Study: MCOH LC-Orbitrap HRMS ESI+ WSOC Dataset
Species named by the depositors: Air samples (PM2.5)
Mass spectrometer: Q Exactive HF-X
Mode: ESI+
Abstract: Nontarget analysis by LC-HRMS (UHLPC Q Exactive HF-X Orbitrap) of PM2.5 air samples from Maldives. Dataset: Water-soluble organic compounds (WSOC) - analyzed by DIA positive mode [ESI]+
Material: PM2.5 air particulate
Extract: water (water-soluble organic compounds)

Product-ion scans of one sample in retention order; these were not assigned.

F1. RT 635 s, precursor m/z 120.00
(50.0155,123) (53.0389,181) (55.0546,773) (58.0654,200) (59.0732,136) (60.0447,205) (65.0388,140) (67.0544,279) (69.0700,478) (79.0591,999) (81.0773,127) (83.0931,139) (91.0595,232) (94.0695,128) (95.0535,240) (96.0852,180) (105.0460,161) (114.0914,237)

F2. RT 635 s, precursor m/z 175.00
(51.0233,15) (53.0390,23) (55.0546,200) (68.0496,15) (69.0700,22) (77.0410,27) (79.0591,101) (81.0773,13) (83.0931,273) (84.0956,16) (95.0536,17) (96.0852,101) (97.0682,25) (98.0999,29) (105.0461,14) (112.0758,12) (114.0915,999) (115.0948,65)

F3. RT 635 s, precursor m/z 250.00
(53.0390,210) (55.0546,674) (59.0607,282) (65.0388,237) (72.0809,788) (79.0591,343) (83.0931,602) (91.0595,240) (95.0535,214) (96.0852,323) (114.0915,999) (128.1071,304) (132.1020,234) (133.0761,390) (154.1591,205) (178.1592,268) (196.1697,812) (210.1854,672)

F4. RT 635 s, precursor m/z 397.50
(53.0389,36) (55.0182,34) (55.0546,110) (59.0606,999) (67.0544,65) (79.0591,115) (81.0773,97) (83.0931,46) (87.0501,61) (89.0658,50) (91.0595,106) (93.0742,37) (95.0535,54) (98.0999,42) (100.1155,80) (105.0712,45) (115.0543,34) (196.1697,86)

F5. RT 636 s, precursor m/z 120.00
(50.0155,141) (53.0389,193) (55.0546,944) (58.0654,225) (59.0732,143) (60.0447,249) (65.0388,183) (67.0544,297) (69.0700,461) (79.0591,999) (81.0773,160) (83.0931,165) (91.0595,284) (95.0535,259) (96.0852,201) (105.0461,187) (114.0914,252) (118.0863,142)

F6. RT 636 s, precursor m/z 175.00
(51.0233,14) (53.0390,22) (55.0546,187) (68.0496,13) (69.0700,25) (77.0409,27) (79.0591,100) (81.0773,14) (83.0931,274) (84.0956,15) (95.0535,17) (96.0852,103) (97.0682,26) (98.0998,36) (105.0461,14) (112.0758,14) (114.0914,999) (115.0948,69)

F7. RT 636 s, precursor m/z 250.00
(53.0390,185) (55.0546,648) (59.0607,250) (65.0388,203) (72.0809,999) (79.0591,284) (83.0931,606) (91.0595,213) (95.0535,178) (96.0852,229) (114.0915,726) (128.1071,210) (132.1020,260) (133.0761,283) (154.1591,258) (196.1697,586) (210.1854,467) (214.1803,227)

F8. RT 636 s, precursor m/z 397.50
(53.0389,35) (55.0182,35) (55.0546,119) (59.0606,999) (67.0544,63) (79.0591,107) (81.0773,92) (83.0931,41) (87.0501,45) (89.0658,44) (91.0595,101) (93.0742,34) (95.0535,52) (97.0682,33) (98.0998,38) (100.1155,78) (105.0712,44) (196.1696,67)

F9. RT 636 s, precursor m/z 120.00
(51.0233,125) (53.0390,200) (55.0546,999) (58.0654,227) (59.0733,157) (60.0447,256) (65.0388,184) (67.0544,302) (69.0700,417) (79.0591,911) (81.0773,144) (83.0931,177) (91.0595,303) (95.0535,229) (96.0852,165) (105.0460,156) (114.0915,194) (118.0863,123)

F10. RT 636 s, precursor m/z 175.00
(51.0233,13) (53.0389,23) (55.0546,195) (67.0544,12) (69.0700,24) (77.0409,27) (79.0591,97) (81.0773,22) (83.0931,289) (84.0956,18) (95.0535,18) (96.0852,105) (97.0682,25) (98.0998,40) (105.0460,13) (112.0758,16) (114.0914,999) (115.0947,64)

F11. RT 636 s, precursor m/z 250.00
(53.0389,163) (55.0546,612) (59.0607,265) (65.0388,174) (72.0808,999) (79.0591,250) (83.0931,571) (91.0595,209) (95.0535,166) (96.0852,177) (114.0914,557) (128.1070,156) (132.1020,269) (133.0761,201) (154.1591,269) (196.1697,437) (210.1854,366) (214.1803,231)

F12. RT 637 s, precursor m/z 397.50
(53.0390,38) (55.0546,116) (59.0607,999) (67.0544,68) (79.0591,123) (81.0773,106) (83.0931,43) (87.0501,43) (89.0658,46) (91.0595,116) (93.0742,40) (95.0536,60) (98.0999,41) (100.1156,93) (105.0712,56) (115.0544,37) (196.1698,71) (312.2170,38)

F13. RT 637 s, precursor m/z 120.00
(50.0155,145) (53.0390,200) (55.0546,999) (58.0655,249) (59.0733,152) (60.0447,267) (65.0388,199) (67.0544,336) (69.0700,404) (79.0591,880) (81.0773,175) (83.0931,179) (91.0595,336) (95.0536,227) (96.0852,150) (105.0461,159) (114.0915,171) (118.0864,129)

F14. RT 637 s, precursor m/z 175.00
(51.0234,19) (53.0390,28) (55.0546,220) (68.0496,14) (69.0700,28) (77.0410,29) (79.0591,104) (81.0773,34) (83.0931,289) (84.0956,16) (95.0535,22) (96.0852,102) (97.0682,28) (98.0998,42) (105.0460,15) (112.0758,23) (114.0914,999) (115.0948,67)

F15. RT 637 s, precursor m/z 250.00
(53.0390,149) (55.0546,592) (59.0607,358) (65.0388,163) (72.0809,999) (79.0591,247) (81.0773,155) (83.0931,565) (91.0595,205) (95.0535,150) (96.0852,151) (114.0915,470) (132.1020,280) (133.0761,161) (154.1591,274) (196.1697,389) (210.1854,316) (214.1803,223)

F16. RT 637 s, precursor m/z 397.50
(53.0390,36) (55.0182,34) (55.0546,114) (59.0607,999) (67.0544,62) (79.0591,107) (81.0773,95) (83.0931,42) (87.0501,37) (89.0658,44) (91.0595,105) (95.0535,51) (97.0682,35) (98.0999,35) (100.1156,94) (105.0712,48) (180.1748,34) (196.1697,61)

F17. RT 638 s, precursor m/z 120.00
(50.0155,125) (53.0390,169) (55.0546,999) (58.0654,248) (59.0733,154) (60.0447,246) (65.0388,174) (67.0544,330) (69.0700,324) (79.0591,690) (81.0773,167) (83.0931,184) (91.0595,340) (95.0535,210) (96.0852,135) (100.0792,129) (105.0460,158) (114.0915,159)

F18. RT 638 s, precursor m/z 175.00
(51.0233,15) (53.0390,28) (55.0546,198) (67.0544,17) (69.0700,29) (77.0410,26) (79.0591,109) (81.0773,54) (83.0931,303) (84.0956,18) (95.0536,20) (96.0852,109) (97.0682,31) (98.0998,55) (112.0758,24) (114.0914,999) (115.0948,65) (116.1070,20)

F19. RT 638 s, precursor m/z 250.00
(53.0389,168) (55.0546,603) (59.0494,142) (59.0607,518) (65.0388,186) (72.0808,999) (79.0591,254) (81.0773,178) (83.0931,525) (91.0595,228) (95.0535,172) (114.0914,457) (132.1020,266) (133.0761,149) (154.1591,255) (196.1697,355) (210.1853,252) (214.1803,229)

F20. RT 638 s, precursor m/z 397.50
(55.0182,35) (55.0546,114) (59.0606,999) (67.0544,60) (79.0591,110) (81.0773,96) (83.0931,43) (87.0501,35) (89.0658,48) (91.0595,104) (95.0535,52) (97.0682,37) (98.0999,36) (100.1155,104) (105.0712,52) (133.0859,38) (180.1748,40) (196.1697,65)

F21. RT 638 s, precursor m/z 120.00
(53.0390,172) (55.0546,999) (58.0654,228) (59.0732,162) (60.0447,251) (65.0388,191) (67.0544,328) (69.0700,295) (79.0591,669) (81.0773,197) (83.0931,180) (91.0595,364) (95.0535,206) (100.0791,117) (105.0460,165) (105.0712,131) (114.0914,139) (118.0863,126)

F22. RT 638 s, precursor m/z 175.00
(51.0233,16) (53.0390,27) (55.0546,211) (67.0544,20) (69.0700,31) (77.0410,27) (79.0591,108) (81.0773,80) (83.0931,311) (84.0956,20) (95.0535,23) (96.0852,105) (97.0682,31) (98.0998,63) (112.0758,26) (114.0914,999) (115.0947,62) (116.1070,24)

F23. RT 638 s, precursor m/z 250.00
(53.0390,191) (55.0546,625) (59.0607,750) (65.0388,208) (69.0700,171) (72.0808,999) (79.0591,306) (81.0773,235) (83.0931,540) (91.0595,276) (95.0535,200) (107.0868,174) (114.0914,459) (132.1020,274) (154.1591,249) (196.1697,383) (210.1854,284) (214.1803,203)

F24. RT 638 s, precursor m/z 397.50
(55.0182,36) (55.0546,113) (59.0606,999) (67.0544,61) (79.0591,110) (81.0773,99) (83.0931,45) (89.0658,56) (91.0595,105) (93.0742,37) (95.0535,55) (97.0682,43) (98.0998,38) (100.1155,120) (105.0712,54) (133.0859,44) (180.1748,46) (196.1697,74)

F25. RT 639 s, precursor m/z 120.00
(53.0389,159) (55.0546,999) (58.0654,245) (59.0732,157) (60.0447,253) (65.0387,170) (67.0544,323) (69.0700,229) (79.0591,556) (81.0773,171) (83.0931,170) (91.0594,335) (93.0742,107) (95.0535,187) (100.0791,109) (105.0460,128) (105.0712,110) (118.0863,127)

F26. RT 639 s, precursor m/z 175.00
(51.0233,24) (53.0390,37) (55.0546,238) (67.0544,27) (69.0700,40) (77.0410,31) (79.0591,128) (81.0773,108) (83.0931,313) (84.0956,21) (95.0536,26) (96.0852,110) (97.0682,37) (98.0998,73) (112.0758,34) (114.0915,999) (115.0948,61) (116.1071,27)

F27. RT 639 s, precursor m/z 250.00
(53.0389,223) (55.0546,634) (59.0606,999) (65.0388,253) (72.0808,904) (79.0591,392) (81.0773,334) (83.0931,582) (91.0594,363) (95.0535,231) (99.0475,215) (107.0868,215) (114.0914,450) (132.1020,264) (154.1591,237) (196.1697,407) (210.1853,285) (214.1803,223)

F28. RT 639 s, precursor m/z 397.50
(55.0546,116) (59.0607,999) (67.0544,61) (79.0591,115) (81.0773,104) (83.0931,45) (89.0658,59) (91.0595,109) (93.0742,37) (95.0535,58) (97.0682,43) (98.0999,45) (100.1156,106) (105.0712,55) (115.0544,36) (133.0859,49) (180.1748,51) (196.1697,60)

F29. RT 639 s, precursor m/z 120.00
(53.0390,165) (55.0546,999) (58.0654,241) (59.0732,165) (60.0447,232) (65.0388,180) (67.0544,353) (69.0700,248) (79.0591,558) (81.0773,207) (83.0931,180) (91.0595,366) (95.0535,201) (100.0791,110) (105.0460,139) (105.0712,120) (114.0915,114) (118.0864,128)

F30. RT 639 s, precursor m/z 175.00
(53.0390,35) (55.0546,233) (65.0388,22) (67.0544,34) (69.0700,47) (77.0410,38) (79.0591,129) (81.0773,134) (83.0931,325) (91.0595,22) (95.0535,28) (96.0852,111) (97.0682,40) (98.0998,82) (112.0758,37) (114.0914,999) (115.0947,64) (116.1070,30)

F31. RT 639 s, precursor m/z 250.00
(53.0390,246) (55.0546,635) (59.0607,999) (65.0388,268) (72.0809,689) (77.0410,201) (79.0591,377) (81.0773,440) (83.0931,495) (91.0595,401) (93.0742,212) (95.0535,236) (95.0899,203) (99.0475,284) (114.0915,366) (115.0543,201) (196.1697,356) (210.1854,220)

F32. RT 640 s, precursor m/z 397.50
(55.0546,122) (56.0498,36) (59.0607,999) (67.0544,62) (73.0285,38) (79.0591,112) (81.0773,103) (83.0931,38) (89.0658,56) (91.0595,102) (95.0535,49) (97.0682,39) (98.0999,55) (100.1155,102) (105.0712,48) (133.0860,48) (180.1748,51) (196.1697,50)

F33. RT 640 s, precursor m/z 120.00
(51.0233,112) (53.0390,156) (55.0546,999) (58.0654,232) (59.0732,155) (60.0447,245) (65.0388,184) (67.0544,329) (69.0700,218) (79.0591,474) (81.0773,183) (83.0931,169) (91.0595,342) (95.0535,180) (100.0792,125) (105.0460,109) (105.0712,110) (118.0863,109)

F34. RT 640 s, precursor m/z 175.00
(53.0390,40) (55.0546,242) (67.0544,46) (69.0700,53) (77.0410,34) (79.0591,127) (81.0773,131) (83.0931,330) (91.0595,29) (95.0535,30) (96.0852,108) (97.0682,45) (98.0998,90) (112.0758,49) (114.0915,999) (115.0948,62) (116.1071,29) (138.1279,27)

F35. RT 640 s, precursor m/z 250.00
(53.0390,232) (55.0546,547) (59.0494,226) (59.0607,999) (65.0388,255) (72.0809,491) (79.0591,406) (81.0773,523) (83.0931,396) (91.0595,433) (93.0742,227) (95.0535,244) (95.0899,210) (98.0999,230) (99.0475,308) (114.0914,278) (139.1119,207) (196.1697,277)

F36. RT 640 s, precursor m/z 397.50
(55.0546,123) (59.0606,999) (67.0544,56) (73.0285,54) (79.0591,113) (81.0773,115) (83.0931,45) (89.0658,65) (91.0595,98) (95.0535,46) (97.0682,38) (98.0998,85) (100.1155,112) (105.0712,48) (133.0859,57) (180.1747,79) (196.1696,51) (296.1857,42)

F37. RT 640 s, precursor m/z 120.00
(53.0390,171) (55.0546,999) (58.0654,216) (59.0494,114) (59.0732,162) (60.0447,255) (65.0388,180) (67.0544,346) (69.0700,190) (79.0591,425) (81.0773,178) (83.0931,161) (91.0595,353) (95.0535,186) (100.0791,131) (105.0460,115) (105.0712,117) (118.0863,114)

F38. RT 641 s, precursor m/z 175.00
(53.0390,37) (55.0546,239) (67.0544,51) (69.0700,48) (77.0410,36) (79.0591,131) (81.0773,134) (83.0931,333) (91.0595,33) (95.0535,35) (96.0852,106) (97.0682,49) (98.0998,106) (112.0758,65) (114.0914,999) (115.0948,66) (116.1070,36) (138.1278,31)

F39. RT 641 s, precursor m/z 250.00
(53.0390,247) (55.0546,559) (59.0494,249) (59.0607,999) (65.0388,257) (72.0809,414) (79.0591,443) (81.0773,657) (83.0931,319) (91.0595,433) (93.0742,255) (95.0535,265) (98.0999,309) (99.0475,339) (114.0915,236) (139.1119,307) (180.1748,250) (196.1697,246)

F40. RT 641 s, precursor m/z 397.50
(55.0546,120) (59.0607,999) (67.0544,50) (73.0285,58) (79.0591,114) (81.0773,121) (83.0931,42) (89.0658,68) (91.0595,90) (95.0535,43) (98.0998,120) (100.1155,108) (101.0621,39) (105.0712,46) (133.0860,66) (180.1748,110) (196.1697,55) (296.1858,72)

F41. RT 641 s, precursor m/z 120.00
(53.0390,158) (55.0546,999) (58.0654,247) (59.0494,146) (59.0733,171) (60.0447,280) (65.0388,186) (67.0544,333) (69.0700,169) (79.0591,428) (81.0773,174) (83.0931,188) (91.0595,374) (95.0535,177) (100.0792,129) (105.0461,116) (105.0712,123) (118.0864,126)

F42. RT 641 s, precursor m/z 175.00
(53.0389,42) (55.0546,246) (67.0544,52) (69.0700,45) (77.0409,37) (79.0591,128) (81.0773,143) (83.0931,363) (91.0594,37) (95.0535,35) (96.0852,108) (97.0682,52) (98.0998,124) (112.0758,60) (114.0914,999) (115.0948,66) (116.1071,46) (138.1278,37)

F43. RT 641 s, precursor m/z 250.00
(53.0390,296) (55.0546,639) (59.0494,285) (59.0606,999) (65.0388,291) (72.0808,370) (77.0409,229) (79.0591,501) (81.0773,712) (83.0931,324) (91.0595,488) (93.0742,275) (95.0535,297) (95.0899,239) (98.0998,415) (99.0475,365) (139.1118,320) (180.1747,281)

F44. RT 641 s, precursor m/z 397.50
(55.0546,120) (56.0498,43) (59.0607,999) (67.0544,47) (73.0285,50) (79.0591,106) (81.0773,120) (83.0931,41) (89.0658,62) (91.0595,79) (95.0535,40) (98.0999,128) (100.1156,109) (101.0621,41) (133.0860,59) (180.1748,112) (196.1697,46) (296.1857,74)

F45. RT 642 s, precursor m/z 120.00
(53.0389,159) (55.0546,999) (58.0654,278) (59.0494,186) (59.0732,167) (60.0447,258) (65.0388,191) (67.0544,328) (69.0700,172) (79.0591,419) (81.0773,171) (83.0931,195) (91.0595,389) (93.0742,120) (95.0535,185) (100.0792,132) (105.0712,120) (118.0863,134)

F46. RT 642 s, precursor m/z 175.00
(53.0390,49) (55.0546,291) (67.0544,62) (69.0700,54) (77.0410,40) (79.0591,135) (81.0773,132) (83.0931,359) (91.0595,41) (95.0535,39) (96.0852,113) (97.0682,59) (98.0998,139) (112.0758,72) (114.0914,999) (115.0948,61) (116.1071,45) (138.1279,42)

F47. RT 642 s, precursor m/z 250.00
(53.0390,320) (55.0546,674) (59.0495,310) (59.0607,999) (65.0388,334) (72.0809,342) (77.0410,257) (79.0591,543) (81.0773,748) (83.0931,351) (91.0595,516) (93.0742,289) (95.0535,320) (98.0999,510) (99.0475,332) (139.1119,318) (140.1435,273) (180.1748,343)

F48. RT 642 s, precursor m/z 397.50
(55.0546,122) (56.0498,40) (59.0607,999) (67.0544,47) (73.0285,37) (79.0591,108) (81.0773,119) (83.0931,41) (89.0658,51) (91.0595,86) (95.0535,40) (98.0999,128) (100.1156,95) (105.0712,38) (133.0860,52) (180.1748,120) (196.1697,45) (296.1857,74)

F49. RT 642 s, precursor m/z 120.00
(51.0233,108) (53.0390,150) (55.0546,999) (58.0654,300) (59.0494,185) (59.0732,168) (60.0447,241) (65.0388,187) (67.0544,322) (69.0700,145) (79.0591,371) (81.0773,165) (83.0931,182) (91.0595,346) (95.0535,172) (100.0792,120) (105.0712,116) (118.0863,127)

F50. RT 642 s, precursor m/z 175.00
(53.0389,51) (55.0546,270) (56.0498,41) (67.0544,66) (69.0700,43) (79.0591,142) (81.0773,139) (83.0931,371) (91.0595,49) (95.0535,44) (96.0852,106) (97.0682,64) (98.0998,154) (112.0758,82) (114.0914,999) (115.0948,66) (116.1071,55) (138.1278,45)

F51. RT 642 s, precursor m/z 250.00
(53.0389,361) (55.0546,762) (59.0494,330) (59.0606,999) (65.0388,394) (77.0410,318) (79.0591,637) (81.0773,862) (83.0931,393) (91.0595,602) (93.0742,358) (95.0535,407) (98.0998,671) (99.0475,354) (115.0543,304) (139.1118,337) (140.1435,651) (180.1747,371)

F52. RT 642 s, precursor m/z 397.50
(53.0389,31) (55.0546,121) (56.0498,41) (59.0606,999) (67.0544,45) (79.0591,99) (81.0773,115) (83.0931,37) (89.0658,51) (91.0594,76) (95.0535,39) (98.0998,109) (100.1155,92) (105.0711,37) (133.0859,48) (180.1747,94) (196.1696,36) (296.1856,50)

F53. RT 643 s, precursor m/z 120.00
(53.0389,147) (55.0546,999) (57.0702,104) (58.0654,297) (59.0494,187) (59.0732,155) (60.0446,221) (65.0387,162) (67.0544,289) (69.0700,132) (79.0591,339) (81.0773,159) (83.0931,194) (91.0594,303) (95.0535,137) (100.0791,114) (105.0712,104) (118.0863,114)

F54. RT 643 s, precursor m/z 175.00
(53.0389,48) (55.0546,286) (56.0498,45) (67.0544,65) (77.0410,44) (79.0591,142) (81.0773,140) (83.0931,383) (91.0595,53) (95.0535,48) (96.0852,102) (97.0682,66) (98.0998,169) (112.0758,90) (114.0914,999) (115.0948,62) (116.1071,61) (138.1279,54)

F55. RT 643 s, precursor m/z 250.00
(53.0389,356) (55.0546,805) (59.0494,290) (59.0606,970) (65.0388,352) (77.0409,279) (79.0591,558) (81.0773,775) (83.0931,371) (91.0595,550) (93.0742,286) (95.0535,366) (98.0998,649) (115.0543,286) (139.1118,283) (140.1434,999) (180.1748,323) (238.2166,307)

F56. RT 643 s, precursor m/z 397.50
(53.0389,31) (55.0546,118) (56.0498,37) (59.0606,999) (67.0544,48) (79.0591,97) (81.0773,103) (83.0931,38) (89.0658,45) (91.0595,79) (95.0535,37) (98.0998,90) (100.1155,84) (105.0712,34) (133.0859,45) (180.1748,83) (196.1697,37) (296.1856,40)

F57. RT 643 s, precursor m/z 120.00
(53.0390,147) (55.0546,999) (57.0702,97) (58.0654,316) (59.0494,181) (59.0732,157) (60.0447,231) (65.0387,162) (67.0544,269) (69.0700,134) (79.0591,334) (81.0773,155) (83.0931,226) (91.0595,314) (95.0535,150) (100.0791,113) (105.0712,96) (118.0863,118)

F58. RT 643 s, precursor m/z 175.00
(53.0390,50) (55.0546,291) (56.0498,47) (67.0544,62) (69.0700,51) (77.0409,45) (79.0591,141) (81.0773,141) (83.0931,397) (91.0595,58) (96.0852,109) (97.0682,72) (98.0998,176) (112.0758,87) (114.0914,999) (115.0947,66) (116.1071,62) (138.1279,53)

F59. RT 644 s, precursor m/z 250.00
(53.0390,312) (55.0546,646) (59.0607,751) (65.0388,323) (67.0544,214) (77.0410,212) (79.0591,463) (81.0773,597) (83.0931,254) (91.0595,516) (93.0742,265) (95.0535,325) (98.0999,529) (99.0475,233) (115.0543,238) (140.1435,999) (180.1748,227) (238.2166,417)

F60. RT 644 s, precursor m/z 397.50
(55.0182,29) (55.0546,106) (56.0498,33) (59.0607,999) (67.0544,46) (79.0591,99) (81.0773,103) (83.0931,38) (89.0658,43) (91.0595,80) (95.0535,41) (98.0999,79) (100.1156,92) (105.0712,37) (133.0860,41) (180.1748,69) (196.1697,35) (296.1857,30)

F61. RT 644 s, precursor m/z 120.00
(53.0390,155) (55.0546,999) (58.0654,372) (59.0494,161) (59.0733,180) (60.0447,258) (65.0388,177) (67.0544,283) (69.0700,134) (79.0591,346) (81.0773,155) (83.0931,253) (91.0595,349) (93.0742,113) (95.0535,158) (100.0792,135) (105.0712,115) (118.0864,132)

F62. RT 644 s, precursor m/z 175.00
(53.0390,57) (55.0546,314) (56.0498,57) (67.0544,61) (79.0591,154) (81.0773,159) (83.0931,406) (91.0595,73) (95.0535,56) (96.0852,99) (97.0682,76) (98.0999,199) (107.0869,56) (112.0758,97) (114.0915,999) (115.0948,60) (116.1071,73) (138.1279,60)

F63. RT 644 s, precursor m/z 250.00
(53.0389,259) (55.0546,555) (59.0494,175) (59.0607,661) (65.0388,266) (77.0409,181) (79.0591,406) (81.0773,548) (83.0931,246) (91.0595,422) (93.0742,222) (95.0535,294) (98.0998,555) (100.1155,231) (115.0543,226) (140.1434,999) (180.1747,247) (238.2165,535)

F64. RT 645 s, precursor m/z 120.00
(51.0233,107) (53.0389,141) (55.0546,999) (58.0654,365) (59.0494,153) (59.0732,175) (60.0447,252) (65.0387,166) (67.0544,266) (69.0700,114) (79.0591,335) (81.0773,175) (83.0931,212) (91.0595,332) (93.0742,107) (95.0535,150) (100.0791,133) (118.0863,129)

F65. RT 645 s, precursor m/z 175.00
(53.0390,62) (55.0546,328) (56.0498,56) (65.0388,62) (67.0544,63) (79.0591,158) (81.0773,147) (83.0931,444) (91.0595,79) (96.0852,105) (97.0682,85) (98.0998,214) (107.0868,74) (112.0757,111) (114.0914,999) (115.0948,67) (116.1070,79) (138.1278,64)

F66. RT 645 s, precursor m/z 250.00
(53.0389,342) (55.0546,807) (59.0494,244) (59.0606,752) (65.0388,321) (79.0591,569) (81.0773,809) (83.0931,328) (91.0594,538) (93.0742,256) (95.0535,344) (98.0998,799) (100.1155,306) (110.0965,310) (115.0543,263) (140.1434,999) (180.1747,402) (238.2165,744)

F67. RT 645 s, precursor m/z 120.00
(53.0390,127) (55.0546,999) (58.0654,350) (59.0494,130) (59.0732,170) (60.0447,245) (65.0388,144) (67.0544,251) (69.0700,122) (79.0591,299) (81.0773,164) (83.0931,207) (91.0595,304) (93.0742,105) (95.0535,150) (100.0791,135) (105.0712,122) (118.0863,128)

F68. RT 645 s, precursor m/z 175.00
(53.0389,70) (55.0546,398) (56.0498,74) (65.0387,72) (67.0544,69) (79.0590,171) (81.0773,158) (83.0931,471) (91.0594,94) (96.0851,114) (97.0682,102) (98.0998,218) (107.0868,92) (112.0757,136) (114.0914,999) (116.1070,71) (117.0481,82) (138.1278,87)

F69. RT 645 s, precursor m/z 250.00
(53.0389,304) (55.0546,765) (59.0494,255) (59.0606,658) (65.0387,272) (79.0590,560) (81.0773,796) (83.0931,358) (91.0594,441) (95.0535,311) (98.0998,999) (100.1155,301) (110.0965,359) (115.0543,216) (138.1278,269) (140.1434,771) (180.1747,552) (238.2165,716)

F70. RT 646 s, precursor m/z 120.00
(53.0389,137) (55.0546,999) (58.0654,309) (59.0494,155) (59.0732,148) (60.0447,264) (65.0388,155) (67.0544,257) (69.0700,128) (79.0591,309) (81.0773,147) (83.0931,194) (91.0594,314) (93.0742,102) (95.0535,148) (100.0791,118) (105.0712,105) (118.0863,125)

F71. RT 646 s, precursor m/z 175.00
(53.0389,70) (55.0546,367) (56.0498,81) (67.0544,68) (69.0700,66) (79.0590,160) (81.0773,144) (83.0931,465) (91.0594,94) (96.0852,111) (97.0682,93) (98.0998,228) (107.0868,93) (112.0757,134) (114.0914,999) (116.1070,91) (117.0482,123) (138.1278,70)

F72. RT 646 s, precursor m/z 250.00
(53.0389,262) (55.0546,694) (59.0494,232) (59.0606,605) (65.0387,223) (79.0591,487) (81.0773,685) (83.0931,340) (91.0594,348) (95.0535,239) (98.0998,999) (110.0965,314) (138.1278,360) (140.1434,475) (180.1747,500) (195.1492,213) (238.2165,421) (240.1957,203)

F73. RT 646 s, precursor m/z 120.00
(53.0389,134) (55.0546,999) (58.0654,305) (59.0494,113) (59.0732,169) (60.0447,243) (65.0388,165) (67.0544,266) (69.0700,129) (79.0591,290) (81.0773,160) (83.0931,193) (91.0594,290) (93.0742,94) (95.0535,139) (100.0791,110) (105.0712,100) (118.0863,132)

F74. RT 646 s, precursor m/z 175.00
(55.0546,363) (56.0498,79) (65.0388,79) (67.0544,71) (79.0591,172) (81.0773,157) (83.0931,477) (91.0594,93) (95.0535,70) (96.0852,109) (97.0682,106) (98.0998,238) (107.0868,91) (112.0758,134) (114.0914,999) (116.1070,88) (117.0482,136) (138.1278,92)
